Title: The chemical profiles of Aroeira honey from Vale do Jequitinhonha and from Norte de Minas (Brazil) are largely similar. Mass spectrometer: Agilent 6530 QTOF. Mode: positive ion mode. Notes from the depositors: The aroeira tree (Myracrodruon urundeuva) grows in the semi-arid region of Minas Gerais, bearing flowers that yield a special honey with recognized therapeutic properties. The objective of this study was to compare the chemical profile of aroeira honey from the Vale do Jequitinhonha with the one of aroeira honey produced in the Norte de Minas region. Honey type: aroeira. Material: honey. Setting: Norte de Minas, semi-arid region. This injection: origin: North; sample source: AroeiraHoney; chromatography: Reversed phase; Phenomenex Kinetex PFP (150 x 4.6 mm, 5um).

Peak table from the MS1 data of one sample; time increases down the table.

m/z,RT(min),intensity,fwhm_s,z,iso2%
441.802,6.81,1.1e3,8,-,-
137.962,6.81,1.1e3,6,-,-
353.303,6.81,1.1e3,10,-,-
127.073,6.81,1.1e3,23,-,-
178.120,6.82,1.0e3,3,-,-
227.126,6.82,9.9e2,6,-,-
118.919,6.83,4.1e3,130,-,-
156.077,6.83,2.0e3,4,-,-
122.968,6.83,1.5e3,17,-,-
256.109,6.83,1.3e3,4,-,-
255.269,6.83,1.0e3,17,-,-
112.956,6.84,1.9e3,4,-,-
342.108,6.84,1.3e3,4,-,-
116.930,6.84,1.2e3,4,-,-
441.806,6.84,1.1e3,6,-,-
230.130,6.85,2.4e3,4,-,-
274.118,6.86,2.4e3,3,-,-
191.118,6.86,1.8e3,5,-,-
258.122,6.86,1.0e3,4,-,-
230.177,6.86,1.0e3,10,-,-
216.980,6.86,9.9e2,6,-,-
173.108,6.86,1.5e3,3,-,-
501.159,6.86,9.6e2,4,-,-
298.129,6.87,4.4e3,6,1,-
262.106,6.87,2.0e3,3,-,-
134.893,6.87,1.4e3,32,-,-
236.149,6.88,1.1e3,7,-,-
154.976,6.88,9.5e2,15,-,-
132.044,6.89,4.4e3,7,-,-
221.092,6.89,2.8e3,12,-,-
109.029,6.89,1.6e3,7,-,-
176.091,6.89,1.3e3,10,-,-
132.046,6.90,3.7e3,8,-,-
234.113,6.90,2.4e3,5,-,-
252.126,6.90,1.5e3,4,-,-
188.070,6.90,1.4e3,4,-,-
247.109,6.90,1.4e3,5,-,-
157.076,6.90,1.3e3,5,-,-
118.066,6.91,2.0e3,4,-,-
192.066,6.91,1.6e3,4,-,-
162.126,6.91,1.1e3,3,-,-
343.129,6.91,1.0e3,3,-,-
174.055,6.92,1.8e3,3,-,-
116.932,6.92,1.3e3,17,-,-
120.953,6.92,1.9e3,13,-,-
943.987,6.92,1.3e3,12,-,-
120.046,6.92,1.1e3,4,-,-
156.139,6.92,1.1e3,3,-,-
339.153,6.92,9.7e2,12,-,-
158.060,6.93,3.7e3,13,1,-
160.076,6.94,3.9e3,8,-,-
178.091,6.94,1.9e3,5,-,-
175.919,6.94,1.3e3,7,-,-
265.023,6.95,1.6e3,27,-,-
333.105,6.95,1.0e3,14,-,-
126.948,6.96,1.2e3,11,-,-
543.180,6.97,1.3e3,4,-,-
151.026,6.97,1.1e3,5,-,-
121.029,6.97,3.5e3,10,-,-
579.288,6.97,1.2e3,5,-,-
223.097,6.97,1.2e3,5,-,-
204.103,6.97,1.0e3,8,-,-
146.061,6.98,2.4e3,10,-,-
279.160,6.98,1.9e3,19,-,-
122.967,6.98,1.7e3,4,-,-
105.034,6.98,1.2e3,7,-,-
122.055,6.98,1.2e3,20,-,-
405.172,6.99,1.8e3,6,-,-
329.172,7.00,2.5e3,10,-,-
382.148,7.01,1.1e3,15,-,-
151.029,7.01,1.0e3,9,-,-
273.183,7.02,1.6e3,4,-,-
924.014,7.02,9.9e2,15,-,-
114.950,7.02,9.9e2,22,-,-
227.126,7.03,2.2e3,4,-,-
419.316,7.04,1.0e3,6,-,-
264.128,7.04,9.7e2,3,-,-
315.156,7.05,2.0e3,26,-,-
326.161,7.05,1.5e3,5,-,-
144.103,7.05,1.1e3,6,-,-
178.123,7.05,9.8e2,7,-,-
206.118,7.06,1.1e3,8,-,-
118.086,7.07,2.6e3,51,-,-
311.130,7.07,1.5e3,5,-,-
152.904,7.07,1.4e3,6,-,-
137.965,7.07,1.1e3,14,-,-
140.957,7.08,1.2e3,21,-,-
371.317,7.08,1.0e3,8,-,-
289.156,7.10,2.6e3,3,1,-
179.086,7.10,1.1e3,6,-,-
441.802,7.11,1.3e3,22,-,-
339.111,7.11,9.9e2,6,-,-
132.081,7.12,3.1e3,7,-,-
286.153,7.13,1.3e3,4,-,-
400.250,7.13,1.1e3,5,-,-
243.120,7.13,2.6e3,5,-,-
116.931,7.13,1.7e3,14,-,-
333.102,7.13,1.1e3,8,-,-
174.990,7.13,1.1e3,4,-,-
170.997,7.14,1.3e3,30,-,-
